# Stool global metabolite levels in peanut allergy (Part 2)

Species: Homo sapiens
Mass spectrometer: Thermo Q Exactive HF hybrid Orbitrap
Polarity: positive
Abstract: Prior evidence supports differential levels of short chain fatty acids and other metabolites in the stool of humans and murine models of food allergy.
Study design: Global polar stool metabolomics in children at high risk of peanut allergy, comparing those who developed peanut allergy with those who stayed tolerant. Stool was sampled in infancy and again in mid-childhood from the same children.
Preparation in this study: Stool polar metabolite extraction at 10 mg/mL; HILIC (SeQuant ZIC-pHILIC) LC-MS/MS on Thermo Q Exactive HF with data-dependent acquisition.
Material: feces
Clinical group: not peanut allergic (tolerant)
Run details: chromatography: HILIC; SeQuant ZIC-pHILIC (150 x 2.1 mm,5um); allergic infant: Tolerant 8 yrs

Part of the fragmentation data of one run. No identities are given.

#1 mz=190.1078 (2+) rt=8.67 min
56.0503 = 68
59.0613 = 134
70.0659 = 69
84.0450 = 33
84.0821 = 28
85.0402 = 316
88.0397 = 59
101.0715 = 477
102.0553 = 33
116.0710 = 83
126.0917 = 58
130.0500 = 263
131.0452 = 1000
144.0658 = 71
144.1019 = 323
145.0611 = 78
147.0765 = 156
162.0549 = 64
172.0971 = 221
173.0556 = 191
173.0997 = 30
190.1074 = 988

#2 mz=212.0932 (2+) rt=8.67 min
58.0660 = 29
72.0816 = 25
80.0502 = 29
87.0447 = 163
88.0766 = 9
90.0918 = 15
108.0449 = 95
123.0110 = 20
126.0551 = 107
194.0813 = 195
212.0935 = 1000

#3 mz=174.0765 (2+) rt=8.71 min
68.0502 = 22
70.0660 = 61
71.0499 = 67
82.0658 = 71
83.0736 = 20
84.0814 = 60
86.0356 = 77
86.0606 = 47
89.0715 = 10
100.0763 = 172
110.0967 = 19
128.0709 = 1000
128.1071 = 83
132.0657 = 29
156.0659 = 25
156.1024 = 46
174.0763 = 306

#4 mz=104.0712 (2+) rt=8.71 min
58.0660 = 1000
70.1849 = 30
73.2012 = 29
76.4214 = 42
76.4457 = 32
76.4505 = 35
76.4721 = 26
79.8283 = 30
79.8415 = 29
79.8484 = 30
79.8538 = 33
83.5223 = 30
83.5501 = 31
83.5557 = 27
83.5610 = 30
86.0609 = 132
86.3607 = 30
87.4491 = 26
87.4558 = 27
104.0712 = 344
107.8792 = 38
121.7830 = 32

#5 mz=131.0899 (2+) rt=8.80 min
54.1238 = 11
56.0503 = 15
57.0537 = 16
77.1413 = 10
77.1621 = 11
77.1806 = 10
77.1887 = 12
77.3058 = 12
80.6541 = 11
84.0814 = 222
85.0405 = 74
85.0847 = 1000
119.5603 = 10
131.0901 = 539

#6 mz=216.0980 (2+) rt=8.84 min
56.0503 = 38
67.0552 = 36
70.0658 = 22
71.0611 = 57
74.0609 = 92
77.0392 = 25
79.0549 = 144
87.0558 = 45
95.0496 = 50
105.0451 = 37
106.0653 = 45
107.0494 = 98
127.0506 = 20
134.0601 = 147
140.0818 = 40
150.0551 = 60
152.0704 = 26
162.0550 = 240
180.0652 = 100
186.0872 = 133
198.0743 = 152
216.0966 = 1000

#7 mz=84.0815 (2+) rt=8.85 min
55.0551 = 16
56.0503 = 143
67.0550 = 9
68.1627 = 5
69.0582 = 6
74.1641 = 6
77.3719 = 5
80.7936 = 6
82.0656 = 5
84.0815 = 1000

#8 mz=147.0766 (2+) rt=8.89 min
58.9353 = 58
64.9284 = 63
71.6144 = 47
74.6283 = 53
74.6331 = 57
77.9103 = 62
77.9152 = 63
77.9417 = 58
77.9494 = 56
77.9790 = 48
77.9997 = 47
78.0358 = 50
81.4082 = 56
81.4135 = 48
85.1531 = 56
85.3302 = 48
86.0607 = 1000
89.2643 = 56
107.8760 = 62
123.9643 = 318
130.0875 = 47
159.0609 = 65

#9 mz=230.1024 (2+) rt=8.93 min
82.0659 = 6
84.5412 = 5
94.0659 = 18
107.8788 = 5
109.0528 = 31
110.0603 = 30
120.0452 = 6
122.0603 = 263
123.0684 = 6
124.0399 = 5
138.0550 = 57
150.0547 = 21
153.0781 = 34
166.0865 = 155
169.0733 = 12
182.0812 = 153
194.0812 = 47
212.0917 = 193
230.1024 = 1000

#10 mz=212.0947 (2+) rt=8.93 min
58.0660 = 35
59.0499 = 5
72.0816 = 30
80.0502 = 10
87.0447 = 76
88.0763 = 15
90.0920 = 20
108.0449 = 49
122.0601 = 6
123.0114 = 25
124.0397 = 6
126.0550 = 57
194.0811 = 80
212.0942 = 1000

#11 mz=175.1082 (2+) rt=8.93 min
54.1268 = 19
76.6629 = 17
76.7149 = 17
80.0465 = 18
80.1671 = 18
83.8527 = 19
84.0450 = 158
84.0814 = 524
85.0291 = 117
87.7985 = 22
88.0397 = 18
95.0136 = 19
96.2245 = 21
102.0555 = 58
107.8792 = 22
112.0760 = 140
129.1024 = 507
130.0501 = 1000
130.0864 = 137
158.0453 = 32
158.0813 = 911
175.1068 = 668

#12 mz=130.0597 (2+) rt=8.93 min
56.0503 = 29
84.0815 = 1000

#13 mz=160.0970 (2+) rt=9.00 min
55.0551 = 37
56.0503 = 34
57.0345 = 12
60.0816 = 37
69.0707 = 33
70.0660 = 68
72.0814 = 18
79.0547 = 33
82.0660 = 13
84.0451 = 112
84.0817 = 50
94.0656 = 14
96.0815 = 217
100.0763 = 17
101.0604 = 67
102.0554 = 166
107.8857 = 15
114.0917 = 351
124.0757 = 12
125.0593 = 25
142.0867 = 161
160.0970 = 1000

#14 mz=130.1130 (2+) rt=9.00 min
56.0504 = 34
84.0815 = 1000

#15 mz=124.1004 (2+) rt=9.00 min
59.0686 = 165
77.0920 = 1000
124.0994 = 32

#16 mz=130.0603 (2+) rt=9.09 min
56.0504 = 41
84.0815 = 1000

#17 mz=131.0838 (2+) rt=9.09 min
56.0504 = 27
57.0538 = 22
84.0815 = 229
85.0848 = 1000

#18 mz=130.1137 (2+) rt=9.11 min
56.0503 = 27
84.0815 = 1000

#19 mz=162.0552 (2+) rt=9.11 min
58.0661 = 43
59.0738 = 25
76.8300 = 6
79.0551 = 27
83.9723 = 6
89.0392 = 64
91.0547 = 13
98.0605 = 5
106.0655 = 26
107.0497 = 42
116.0498 = 123
116.0706 = 11
134.0602 = 86
144.0447 = 66
144.0558 = 10
144.0659 = 14
162.0551 = 1000

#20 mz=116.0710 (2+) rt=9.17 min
70.0659 = 1000
98.0607 = 14
116.0710 = 289

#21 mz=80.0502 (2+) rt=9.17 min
53.0395 = 19
80.0502 = 1000

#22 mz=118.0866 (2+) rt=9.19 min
55.0551 = 145
57.0582 = 11
58.0661 = 12
72.0816 = 1000
118.0864 = 36

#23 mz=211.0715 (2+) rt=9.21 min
58.9367 = 10
64.4155 = 10
70.6983 = 10
72.0452 = 518
77.3043 = 9
77.3632 = 10
84.4831 = 10
84.6491 = 9
86.3619 = 9
96.0450 = 877
96.2281 = 13
107.4586 = 10
107.8790 = 13
116.0346 = 14
122.0603 = 116
159.0647 = 12
165.0661 = 39
167.0815 = 329
193.0610 = 182
194.0451 = 260
211.0714 = 1000
219.2717 = 10

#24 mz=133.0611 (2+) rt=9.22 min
72.0452 = 204
73.0404 = 190
76.7894 = 177
76.8190 = 183
80.1592 = 149
80.2435 = 152
83.8407 = 156
83.9245 = 132
83.9306 = 154
83.9359 = 169
85.0849 = 462
87.8837 = 137
90.0556 = 872
92.1026 = 130
92.1233 = 141
96.6697 = 139
106.8965 = 135
115.0508 = 1000
121.7877 = 162
125.4762 = 142
138.5649 = 164
154.0533 = 155

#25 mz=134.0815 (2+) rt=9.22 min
58.0660 = 168
58.9383 = 28
70.0660 = 34
72.0817 = 149
73.8834 = 32
74.0155 = 27
74.0607 = 251
77.2706 = 31
77.9466 = 29
80.6158 = 33
88.0764 = 1000
88.3987 = 28
92.5108 = 33
98.0606 = 246
102.0491 = 34
102.0863 = 29
107.8840 = 35
116.0710 = 684
131.4502 = 32
134.0813 = 606
153.3226 = 32
153.3355 = 31

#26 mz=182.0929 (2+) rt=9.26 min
58.9365 = 8
67.0426 = 19
68.0503 = 62
74.6035 = 11
74.6267 = 9
77.9079 = 11
80.0502 = 8
81.3790 = 8
82.0659 = 28
85.1210 = 8
85.1491 = 9
91.0548 = 9
94.0655 = 8
95.0611 = 215
109.0765 = 499
119.0610 = 20
121.0762 = 8
136.0760 = 37
136.0870 = 236
138.1022 = 43
165.0544 = 16
182.0930 = 1000

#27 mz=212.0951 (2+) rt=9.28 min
58.0660 = 44
59.0500 = 9
70.0661 = 6
72.0450 = 9
72.0815 = 39
88.0763 = 12
90.0920 = 25
96.0447 = 12
97.0485 = 12
108.0448 = 6
112.0398 = 10
123.0112 = 31
124.0395 = 10
140.0346 = 5
168.0690 = 7
168.0850 = 8
194.0817 = 8
195.0480 = 6
212.0949 = 1000

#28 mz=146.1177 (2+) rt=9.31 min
55.0551 = 199
59.0501 = 48
83.0498 = 59
84.0815 = 118
101.0603 = 330
128.1072 = 136
146.1177 = 1000

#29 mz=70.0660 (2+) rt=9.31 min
68.0503 = 17
70.0660 = 1000

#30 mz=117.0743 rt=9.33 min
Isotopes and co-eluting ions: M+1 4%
70.0659 = 269
71.0692 = 1000
117.0745 = 351

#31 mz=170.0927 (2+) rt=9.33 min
56.0504 = 6
68.0502 = 43
74.1934 = 6
77.4558 = 8
77.5148 = 6
81.0458 = 8
83.0609 = 33
84.7373 = 6
95.0610 = 157
96.0688 = 407
97.0766 = 87
107.8736 = 7
109.0765 = 231
121.7877 = 7
124.0871 = 48
125.0710 = 24
126.1028 = 156
135.0642 = 7
152.0708 = 6
153.0647 = 9
153.0763 = 7
170.0926 = 1000

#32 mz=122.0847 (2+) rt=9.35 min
75.0764 = 1000
122.0847 = 326

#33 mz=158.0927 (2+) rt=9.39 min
68.0503 = 13
70.0659 = 293
71.0500 = 15
71.0693 = 17
85.0765 = 11
95.0609 = 18
112.0873 = 228
113.0713 = 6
115.0870 = 12
116.0712 = 15
117.0742 = 18
140.0708 = 10
141.0661 = 17
158.0926 = 1000

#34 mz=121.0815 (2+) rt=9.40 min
74.0731 = 1000
74.0793 = 262
75.0764 = 99
76.5700 = 10
76.5980 = 11
80.0081 = 11
80.0381 = 11
80.0429 = 10
83.7206 = 12
83.7262 = 16
87.6226 = 12
91.8414 = 12
93.0703 = 15
107.8782 = 11
121.0805 = 305

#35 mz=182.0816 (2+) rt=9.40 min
65.0396 = 15
67.0426 = 37
68.0503 = 138
82.0536 = 18
82.0657 = 82
91.0548 = 428
94.0657 = 36
95.0502 = 163
95.0609 = 511
107.0498 = 31
109.0764 = 1000
119.0497 = 182
119.0608 = 39
121.0762 = 15
123.0443 = 227
131.2090 = 11
136.0760 = 809
136.0874 = 475
138.1026 = 77
147.0442 = 114
153.0449 = 13
165.0547 = 611

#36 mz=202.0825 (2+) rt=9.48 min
56.0504 = 27
72.0451 = 19
73.0290 = 22
82.0658 = 14
86.0971 = 13
98.0355 = 13
99.0433 = 13
102.0555 = 75
113.0595 = 11
114.0666 = 1000
128.0708 = 153
142.0504 = 15
156.0656 = 183

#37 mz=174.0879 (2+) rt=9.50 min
58.0663 = 15
76.8202 = 12
76.8798 = 11
80.2702 = 11
83.9314 = 10
83.9581 = 13
83.9639 = 28
84.0312 = 13
87.9115 = 13
99.0435 = 12
101.0698 = 80
111.0650 = 11
114.0666 = 1000
127.0767 = 43
128.0710 = 39
128.1075 = 13
130.0676 = 157
132.0233 = 11
156.0753 = 39
156.1027 = 32
159.0607 = 10
174.0878 = 282

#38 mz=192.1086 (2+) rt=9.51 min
83.6649 = 11
98.0783 = 485
100.0761 = 11
101.0698 = 194
114.0733 = 33
127.0763 = 217
130.0677 = 260
145.0997 = 1000
146.0816 = 52
156.0747 = 131
162.5910 = 12
164.1157 = 33
174.0851 = 735
192.1079 = 128

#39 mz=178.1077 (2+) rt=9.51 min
56.0503 = 14
62.0609 = 270
70.0660 = 58
71.0499 = 276
77.1235 = 12
77.3471 = 13
77.9406 = 12
80.8134 = 12
80.8515 = 12
84.5417 = 13
88.0762 = 14
88.4218 = 13
88.5239 = 13
92.7591 = 14
96.0814 = 13
96.2234 = 14
102.0553 = 13
107.6248 = 14
114.0916 = 112
132.1021 = 630
160.0972 = 39
178.1076 = 1000

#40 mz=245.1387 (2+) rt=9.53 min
58.0660 = 153
60.0816 = 117
67.0550 = 61
70.0659 = 574
79.0549 = 155
84.0814 = 117
91.0548 = 72
93.0704 = 153
100.0764 = 61
107.0859 = 45
114.0555 = 46
119.0862 = 74
121.1014 = 1000
131.0857 = 45
145.1014 = 43
149.0961 = 57
163.1117 = 190
181.1221 = 222
191.1068 = 368
199.1446 = 107
209.1173 = 182
227.1277 = 344

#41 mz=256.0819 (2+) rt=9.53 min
55.0187 = 22
57.0344 = 33
69.0340 = 19
71.0133 = 14
73.0289 = 19
80.0504 = 39
85.0291 = 25
87.0444 = 13
96.0451 = 25
97.0291 = 21
115.0392 = 25
124.0396 = 1000
126.0553 = 45
127.0582 = 16
133.0496 = 76
164.0706 = 48
192.0663 = 19
193.1052 = 13
210.0766 = 18
211.1158 = 36
238.0707 = 30
256.0825 = 275

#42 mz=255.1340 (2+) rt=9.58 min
56.0503 = 7
57.0707 = 7
67.0551 = 25
70.0660 = 8
84.0814 = 70
85.0654 = 7
86.0971 = 11
111.0443 = 8
124.0395 = 6
125.0476 = 7
126.0552 = 180
130.0499 = 10
130.0863 = 6
138.0549 = 6
152.0706 = 14
164.0705 = 53
192.1019 = 73
210.1126 = 232
255.1338 = 1000

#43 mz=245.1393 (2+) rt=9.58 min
58.0660 = 138
60.0816 = 96
67.0551 = 80
70.0659 = 592
79.0549 = 150
81.0705 = 39
84.0814 = 192
91.0548 = 68
93.0705 = 133
100.0765 = 63
107.0858 = 40
114.0558 = 52
119.0859 = 73
121.1015 = 1000
145.1014 = 43
149.0964 = 45
163.1119 = 195
181.1217 = 200
191.1068 = 390
199.1442 = 136
209.1172 = 184
227.1276 = 363

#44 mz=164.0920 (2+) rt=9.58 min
56.0503 = 33
70.0658 = 91
72.0451 = 11
72.0815 = 37
74.0607 = 11
82.0659 = 15
88.0763 = 155
100.0247 = 10
100.0762 = 191
118.0866 = 1000
128.0707 = 11
146.0818 = 52
147.0471 = 29
164.0919 = 640

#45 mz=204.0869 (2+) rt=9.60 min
56.0503 = 44
68.0502 = 136
69.0456 = 36
74.0608 = 163
84.0450 = 204
87.0560 = 35
90.0555 = 363
96.0449 = 200
97.0290 = 40
98.0608 = 107
109.0288 = 36
112.0761 = 36
114.0667 = 119
126.0551 = 491
134.0450 = 49
138.0550 = 1000
140.0711 = 79
144.0657 = 462
158.0809 = 398
168.0655 = 274
170.0448 = 37
186.0760 = 352

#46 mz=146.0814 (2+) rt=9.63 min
55.0551 = 507
56.0503 = 22
59.0501 = 104
60.0816 = 57
64.4078 = 15
76.5285 = 14
76.5559 = 15
80.0686 = 15
82.0657 = 154
83.0498 = 137
83.6396 = 14
83.6657 = 15
84.0815 = 269
87.0446 = 102
87.5727 = 15
96.2127 = 14
100.0762 = 1000
101.0602 = 640
128.0707 = 43
128.1072 = 223
131.9271 = 15
146.0816 = 456

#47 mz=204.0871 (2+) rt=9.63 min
56.0503 = 39
60.0454 = 40
68.0503 = 151
69.0343 = 76
74.0609 = 128
80.0501 = 42
84.0452 = 247
90.0558 = 206
94.0660 = 37
96.0452 = 224
97.0287 = 40
98.0608 = 156
112.0760 = 90
114.0667 = 95
126.0550 = 349
138.0551 = 1000
140.0709 = 156
144.0655 = 467
158.0815 = 634
168.0656 = 266
186.0760 = 367
204.0853 = 275

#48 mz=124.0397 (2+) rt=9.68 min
59.0686 = 6
77.0919 = 29
77.3278 = 5
78.0346 = 30
80.0502 = 131
80.7957 = 5
84.4839 = 5
86.3609 = 6
96.0450 = 86
107.8722 = 6
124.0396 = 1000

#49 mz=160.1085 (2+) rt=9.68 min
55.0551 = 808
57.0457 = 71
58.0660 = 67
59.0500 = 202
60.0816 = 914
83.0498 = 192
86.0608 = 81
87.0447 = 118
88.0765 = 49
96.0813 = 121
100.0761 = 91
101.0602 = 1000
104.0711 = 86
114.0916 = 81
125.0712 = 30
142.0864 = 128
160.1087 = 528

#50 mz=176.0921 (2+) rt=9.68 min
55.0550 = 49
56.0503 = 49
58.0659 = 141
68.0502 = 28
70.0658 = 53
84.5698 = 23
87.0446 = 28
88.4425 = 18
94.0653 = 21
98.0607 = 115
101.0604 = 49
102.0553 = 17
112.0759 = 81
116.0710 = 79
121.7813 = 17
130.0864 = 227
140.1073 = 72
152.9499 = 23
158.0813 = 249
158.1176 = 51
159.0845 = 49
176.0919 = 1000

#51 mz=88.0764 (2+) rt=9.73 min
59.6166 = 18
61.0732 = 17
70.0659 = 1000
70.6927 = 24
71.4379 = 22
74.5057 = 26
74.6996 = 24
77.7806 = 19
77.8063 = 18
77.8397 = 18
77.9259 = 19
77.9383 = 26
77.9431 = 23
81.3203 = 23
85.2377 = 24
88.0764 = 990
90.8512 = 17
100.4082 = 27

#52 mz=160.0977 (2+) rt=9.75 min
55.0551 = 767
58.0663 = 34
59.0500 = 187
60.0817 = 902
83.0498 = 189
101.0602 = 1000

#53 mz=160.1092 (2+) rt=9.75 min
55.0551 = 873
58.0660 = 49
59.0500 = 220
60.0817 = 917
83.0498 = 231
101.0602 = 1000

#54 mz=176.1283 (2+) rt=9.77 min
55.0551 = 135
56.0503 = 18
58.0660 = 85
59.0500 = 36
68.0504 = 11
70.0661 = 38
71.0500 = 24
76.0764 = 63
83.0499 = 11
84.0813 = 30
87.0448 = 45
98.0607 = 48
101.0603 = 114
112.0760 = 104
112.1127 = 73
116.0708 = 25
130.0865 = 115
140.1072 = 219
158.0811 = 77
158.1176 = 115
159.0858 = 43
176.1283 = 1000

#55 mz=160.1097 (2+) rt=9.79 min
55.0551 = 806
58.0660 = 56
59.0500 = 188
60.0817 = 919
83.0499 = 209
101.0602 = 1000

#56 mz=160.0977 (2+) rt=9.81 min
55.0551 = 761
58.0663 = 36
59.0500 = 172
60.0816 = 859
83.0498 = 195
101.0602 = 1000

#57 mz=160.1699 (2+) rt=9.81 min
55.0551 = 714
58.0663 = 32
59.0500 = 170
60.0816 = 830
83.0499 = 178
101.0602 = 1000

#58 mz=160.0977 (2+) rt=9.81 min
55.0551 = 812
58.0659 = 38
59.0500 = 223
60.0816 = 835
83.0499 = 207
101.0602 = 1000

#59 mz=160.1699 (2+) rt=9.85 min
55.0551 = 1000
58.0659 = 75
59.0500 = 256
60.0816 = 878
83.0498 = 232
101.0602 = 927

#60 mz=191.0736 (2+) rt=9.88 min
61.0115 = 302
79.0548 = 18
83.0498 = 19
97.0653 = 25
105.0373 = 17
125.0600 = 15
191.0738 = 1000

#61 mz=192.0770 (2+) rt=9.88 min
55.0188 = 7
56.0504 = 21
61.0115 = 204
62.0110 = 32
62.0149 = 66
70.0660 = 8
77.4581 = 7
80.0583 = 8
82.0659 = 14
84.0532 = 7
98.0687 = 16
98.0781 = 25
100.0761 = 69
101.0696 = 8
102.0555 = 20
127.0760 = 8
128.0704 = 7
130.0676 = 15
145.0998 = 52
146.0813 = 176
174.0845 = 30
192.0768 = 1000

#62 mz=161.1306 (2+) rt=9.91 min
55.0551 = 684
56.0585 = 726
59.0500 = 267
60.0533 = 104
60.0817 = 872
61.0850 = 490
83.0501 = 119
84.0532 = 205
101.0602 = 599
102.0636 = 1000

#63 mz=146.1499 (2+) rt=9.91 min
58.0662 = 10
60.0816 = 508
87.0447 = 1000
100.0760 = 27
154.4664 = 10
